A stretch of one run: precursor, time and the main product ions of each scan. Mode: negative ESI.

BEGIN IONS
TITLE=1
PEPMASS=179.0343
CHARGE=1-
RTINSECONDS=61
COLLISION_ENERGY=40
90.9969 388
122.9580 47
134.9869 999
150.9531 108
179.0364 85
END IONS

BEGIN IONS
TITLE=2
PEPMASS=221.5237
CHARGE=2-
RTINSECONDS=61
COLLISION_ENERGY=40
57.9876 81
64.9752 78
83.8418 69
91.5510 79
92.9954 101
103.9195 117
112.8134 72
154.9934 77
174.9204 350
190.9988 116
192.9288 999
202.9140 122
206.0254 255
218.0110 102
301.0023 119
328.6178 90
END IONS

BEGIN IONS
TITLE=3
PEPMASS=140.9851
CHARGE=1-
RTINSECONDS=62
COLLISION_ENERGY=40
52.0799 530
62.4096 999
69.4420 692
115.1844 612
END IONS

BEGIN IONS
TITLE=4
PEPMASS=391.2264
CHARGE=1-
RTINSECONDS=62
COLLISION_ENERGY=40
150.1634 264
166.9198 286
187.1892 294
255.2080 303
255.2359 999
301.0005 425
END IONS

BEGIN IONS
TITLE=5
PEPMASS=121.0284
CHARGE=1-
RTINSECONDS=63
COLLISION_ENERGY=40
52.9304 42
55.6575 47
59.8438 52
62.3456 60
83.0076 57
106.1637 53
121.0286 999
END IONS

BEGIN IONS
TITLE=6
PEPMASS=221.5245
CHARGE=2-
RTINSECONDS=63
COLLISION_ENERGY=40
85.2497 106
89.8071 96
101.0240 107
121.6180 90
144.7976 101
158.9238 152
163.5406 105
174.9179 539
176.9353 118
184.8770 129
190.9994 106
192.9283 999
193.1629 87
193.9293 153
206.0245 389
217.9833 112
218.0541 109
226.9824 102
251.3703 99
303.0176 97
332.0775 108
END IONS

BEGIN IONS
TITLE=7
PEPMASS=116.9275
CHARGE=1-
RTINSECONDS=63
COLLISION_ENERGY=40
52.0237 122
52.9734 141
54.9102 117
56.9450 124
67.9128 115
89.0940 158
95.9505 119
105.1221 131
107.0058 130
112.9211 147
116.9275 999
END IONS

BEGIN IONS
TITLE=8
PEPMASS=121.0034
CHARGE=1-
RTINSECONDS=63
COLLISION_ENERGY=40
71.9622 949
108.9924 999
END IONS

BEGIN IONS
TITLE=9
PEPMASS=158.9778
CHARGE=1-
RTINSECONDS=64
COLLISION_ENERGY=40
70.9977 59
86.9927 129
102.9876 327
114.9877 89
130.9827 999
158.9794 51
END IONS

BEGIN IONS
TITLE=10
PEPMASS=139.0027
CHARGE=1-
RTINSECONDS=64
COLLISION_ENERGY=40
57.3929 799
71.6875 853
76.7257 999
88.8733 859
END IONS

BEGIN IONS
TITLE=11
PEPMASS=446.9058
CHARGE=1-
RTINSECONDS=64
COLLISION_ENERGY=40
68.0657 462
174.9574 999
301.0065 704
357.0881 469
END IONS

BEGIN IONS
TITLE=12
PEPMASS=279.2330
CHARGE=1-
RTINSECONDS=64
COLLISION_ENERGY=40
54.0654 134
104.9600 153
136.9322 173
164.9288 377
214.9293 191
218.1110 999
232.9269 197
END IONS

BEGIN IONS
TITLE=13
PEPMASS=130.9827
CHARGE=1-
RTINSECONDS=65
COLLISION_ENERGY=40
54.7423 743
62.3555 999
71.3667 848
79.9128 776
107.6234 750
112.5381 873
END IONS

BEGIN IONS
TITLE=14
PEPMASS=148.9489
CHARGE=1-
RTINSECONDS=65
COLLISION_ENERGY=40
57.2796 669
62.3816 999
76.7761 689
143.4136 587
END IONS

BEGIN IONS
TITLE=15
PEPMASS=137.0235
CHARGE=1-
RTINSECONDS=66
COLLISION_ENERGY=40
62.3748 999
101.1291 775
END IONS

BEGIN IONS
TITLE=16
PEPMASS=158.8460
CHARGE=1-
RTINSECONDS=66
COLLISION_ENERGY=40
70.9977 95
86.9926 187
102.9875 260
114.9876 255
130.9826 999
END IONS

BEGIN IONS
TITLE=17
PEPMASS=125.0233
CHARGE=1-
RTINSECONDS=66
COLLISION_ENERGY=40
50.8519 591
51.5572 820
54.1620 659
62.3938 869
62.3971 999
62.9553 674
88.5931 830
119.7234 685
121.4697 627
END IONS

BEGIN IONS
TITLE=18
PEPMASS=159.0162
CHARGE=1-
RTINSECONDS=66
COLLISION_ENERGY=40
70.9977 112
86.9927 214
102.9876 245
114.9876 332
130.9827 999
END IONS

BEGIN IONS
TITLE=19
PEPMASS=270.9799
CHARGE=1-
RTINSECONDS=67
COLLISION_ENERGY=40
113.0091 56
114.9886 87
129.0033 894
130.9838 60
156.9642 85
156.9983 999
158.9796 70
188.9758 89
213.9608 165
213.9871 261
214.9920 76
216.9721 95
226.9891 171
233.0034 50
242.9845 193
270.9794 637
END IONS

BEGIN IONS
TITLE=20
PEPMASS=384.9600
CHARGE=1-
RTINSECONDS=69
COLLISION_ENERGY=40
129.0032 355
132.9838 42
156.9984 584
214.9911 89
226.9899 196
242.9846 221
270.9474 84
270.9798 999
278.9608 46
300.9757 124
334.9498 78
384.9653 123
END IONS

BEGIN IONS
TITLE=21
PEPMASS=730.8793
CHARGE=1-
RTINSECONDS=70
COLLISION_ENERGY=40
130.9834 394
210.9377 372
212.2311 426
276.9578 392
280.8118 426
300.9657 760
301.0056 999
488.3908 362
END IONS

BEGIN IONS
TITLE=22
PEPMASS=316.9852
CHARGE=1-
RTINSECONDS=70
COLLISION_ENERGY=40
102.9882 148
114.9886 228
129.0030 716
130.9838 609
132.9807 210
156.9987 794
158.9778 999
160.9765 206
184.9044 157
226.9911 312
242.9884 376
270.9807 956
300.9908 705
END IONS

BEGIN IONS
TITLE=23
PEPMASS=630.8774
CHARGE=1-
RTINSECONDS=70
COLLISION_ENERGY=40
64.0576 244
158.9788 257
174.9568 318
277.9874 283
300.9908 999
361.3717 272
END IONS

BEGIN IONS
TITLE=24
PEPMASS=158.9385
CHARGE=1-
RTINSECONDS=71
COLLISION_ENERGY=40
70.9977 126
86.9926 233
102.9876 244
114.9876 386
130.9826 999
END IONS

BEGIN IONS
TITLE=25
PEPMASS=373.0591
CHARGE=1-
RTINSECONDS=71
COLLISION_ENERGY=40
86.9934 48
102.9876 100
114.9877 158
130.9827 667
145.0991 57
146.9604 137
157.9937 65
158.9778 999
174.9556 224
231.0833 158
259.0789 229
288.9366 209
300.9850 56
373.0592 171
END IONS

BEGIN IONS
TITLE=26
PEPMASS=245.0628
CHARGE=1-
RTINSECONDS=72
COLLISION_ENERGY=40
70.9984 43
72.9955 58
86.9926 72
88.9902 105
102.9877 140
104.9851 153
114.9878 136
116.9851 148
130.9827 637
132.9800 902
157.9937 85
158.9778 638
160.9776 999
188.9735 62
200.9735 45
216.9685 153
217.0668 49
245.0640 94
END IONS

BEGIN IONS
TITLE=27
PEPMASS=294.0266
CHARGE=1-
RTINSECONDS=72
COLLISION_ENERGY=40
54.0401 357
91.9306 623
189.9225 430
204.0323 948
240.9971 437
248.0237 999
250.0387 650
END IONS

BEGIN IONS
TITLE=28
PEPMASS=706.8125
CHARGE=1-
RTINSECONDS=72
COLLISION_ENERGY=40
214.1588 346
295.3516 324
300.8693 281
300.9897 999
418.1313 322
568.6957 308
END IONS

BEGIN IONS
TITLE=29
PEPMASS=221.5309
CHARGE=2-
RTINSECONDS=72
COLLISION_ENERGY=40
81.0453 46
148.0378 73
154.0615 196
178.0491 46
190.9994 48
194.0416 999
300.9692 72
301.0101 63
END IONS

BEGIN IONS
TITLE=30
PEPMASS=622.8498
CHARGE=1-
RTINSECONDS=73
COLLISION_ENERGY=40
131.9360 247
190.1764 281
301.0035 999
381.0807 279
445.4011 311
END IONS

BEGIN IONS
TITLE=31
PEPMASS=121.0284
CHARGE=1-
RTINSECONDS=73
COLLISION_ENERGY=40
50.6498 36
61.0308 32
62.3825 48
65.9249 28
66.8136 40
73.2684 33
108.7079 37
121.0285 999
END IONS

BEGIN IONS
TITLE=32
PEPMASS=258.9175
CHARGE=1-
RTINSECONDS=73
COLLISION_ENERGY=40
78.9579 703
96.9696 106
102.9484 70
111.9889 47
118.9653 157
131.0831 125
139.9842 51
145.0975 173
146.9399 93
146.9604 822
157.9936 270
171.9855 86
173.1062 129
174.9555 999
203.0903 47
214.0585 78
216.1070 139
216.1309 199
216.9136 49
216.9501 66
231.0834 383
END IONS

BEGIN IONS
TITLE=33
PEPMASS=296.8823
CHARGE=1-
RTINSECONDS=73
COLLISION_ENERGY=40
128.9585 999
END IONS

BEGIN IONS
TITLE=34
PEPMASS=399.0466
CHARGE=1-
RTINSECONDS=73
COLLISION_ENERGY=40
74.8731 89
78.9578 999
107.0537 96
117.9452 100
141.1700 93
145.0988 272
152.9962 157
160.9771 160
171.0058 952
214.7473 125
214.7887 121
214.8256 339
214.8492 843
214.8707 234
301.0027 324
341.1096 111
399.0464 531
END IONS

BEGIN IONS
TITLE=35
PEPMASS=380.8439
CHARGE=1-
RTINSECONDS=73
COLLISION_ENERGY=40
128.9585 999
212.9205 75
214.0237 57
END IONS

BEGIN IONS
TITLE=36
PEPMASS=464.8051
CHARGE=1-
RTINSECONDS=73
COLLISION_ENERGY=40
128.9586 999
212.9205 123
215.0362 47
296.8820 54
END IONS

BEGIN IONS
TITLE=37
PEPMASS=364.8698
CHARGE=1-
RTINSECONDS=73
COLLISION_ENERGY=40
112.9845 999
128.9585 169
196.9462 116
END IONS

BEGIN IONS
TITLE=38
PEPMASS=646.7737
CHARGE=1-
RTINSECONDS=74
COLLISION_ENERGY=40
60.0668 87
79.0279 87
185.7948 83
215.1046 999
261.0361 94
301.0002 292
452.9819 85
END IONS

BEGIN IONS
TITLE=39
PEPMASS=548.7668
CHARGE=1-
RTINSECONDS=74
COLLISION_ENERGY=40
128.9585 999
212.9205 155
296.8823 242
300.9941 48
END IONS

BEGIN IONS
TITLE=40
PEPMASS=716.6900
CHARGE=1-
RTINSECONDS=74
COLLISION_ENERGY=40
63.0488 134
128.9584 594
296.8846 290
300.9915 999
710.8022 281
END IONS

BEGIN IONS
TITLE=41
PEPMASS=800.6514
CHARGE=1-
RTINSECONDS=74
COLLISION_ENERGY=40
70.8847 154
128.9601 557
162.0482 200
199.8106 167
215.9809 166
300.9954 999
404.4915 184
411.8965 174
711.7412 239
END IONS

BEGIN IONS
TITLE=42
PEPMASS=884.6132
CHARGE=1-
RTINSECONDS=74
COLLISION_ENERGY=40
128.9602 618
151.0345 384
174.9895 368
300.9700 637
301.0099 999
332.1095 422
372.7534 358
372.8124 338
380.8478 456
424.4583 360
632.8954 431
635.8500 343
653.1768 371
END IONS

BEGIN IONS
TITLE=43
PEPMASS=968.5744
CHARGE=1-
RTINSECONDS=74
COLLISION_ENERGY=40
128.9593 345
149.1578 176
162.2055 214
191.0628 193
214.1761 175
227.8322 191
301.0006 999
573.0903 215
609.3303 211
END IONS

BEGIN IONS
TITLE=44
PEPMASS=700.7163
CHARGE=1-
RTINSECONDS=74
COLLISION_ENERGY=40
112.9856 397
128.9608 208
280.9127 276
301.0033 999
321.9703 185
412.7251 176
END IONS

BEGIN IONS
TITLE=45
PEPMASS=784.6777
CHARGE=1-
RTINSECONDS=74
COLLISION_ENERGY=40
155.8124 121
163.1001 111
198.0170 132
233.7477 115
300.9801 999
END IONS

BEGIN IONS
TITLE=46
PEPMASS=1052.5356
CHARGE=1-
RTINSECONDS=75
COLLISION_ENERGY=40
117.0840 258
263.1126 214
300.9771 999
301.0323 453
437.3956 233
444.3242 226
710.7338 373
END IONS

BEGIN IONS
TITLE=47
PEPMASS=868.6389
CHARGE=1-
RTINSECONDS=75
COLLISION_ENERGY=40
70.9045 218
250.0693 205
300.9662 506
301.0081 999
314.9394 235
652.6017 230
709.5110 472
END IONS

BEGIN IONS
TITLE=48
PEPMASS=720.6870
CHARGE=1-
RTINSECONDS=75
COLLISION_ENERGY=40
128.9600 335
203.8013 265
203.8228 245
220.0720 999
227.1872 303
281.8803 255
342.1024 254
393.1877 246
END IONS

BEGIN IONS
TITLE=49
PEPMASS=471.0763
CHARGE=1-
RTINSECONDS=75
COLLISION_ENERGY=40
89.0244 44
128.9586 999
218.8868 89
221.2186 49
302.8490 243
341.1095 252
END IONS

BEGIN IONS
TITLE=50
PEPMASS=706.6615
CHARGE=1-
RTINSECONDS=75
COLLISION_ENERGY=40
81.9311 92
118.9308 423
128.9597 266
131.0231 106
217.0020 999
286.8577 262
300.9910 214
393.1458 134
END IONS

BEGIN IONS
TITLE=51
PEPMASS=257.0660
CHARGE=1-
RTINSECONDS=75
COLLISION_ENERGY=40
131.0816 999
156.0767 46
173.1037 835
214.8917 49
END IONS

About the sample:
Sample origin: Triticum aestivum
Instrument: Thermo Q Exactive HF-X Orbitrap
Preparation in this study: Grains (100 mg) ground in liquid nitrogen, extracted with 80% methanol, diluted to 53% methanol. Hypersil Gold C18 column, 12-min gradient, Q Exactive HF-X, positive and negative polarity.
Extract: 80% methanol
Strain: Zhoumai 22
Material: grain
Method: negative polarity, C18
Sample: sample source: wheat grains
Data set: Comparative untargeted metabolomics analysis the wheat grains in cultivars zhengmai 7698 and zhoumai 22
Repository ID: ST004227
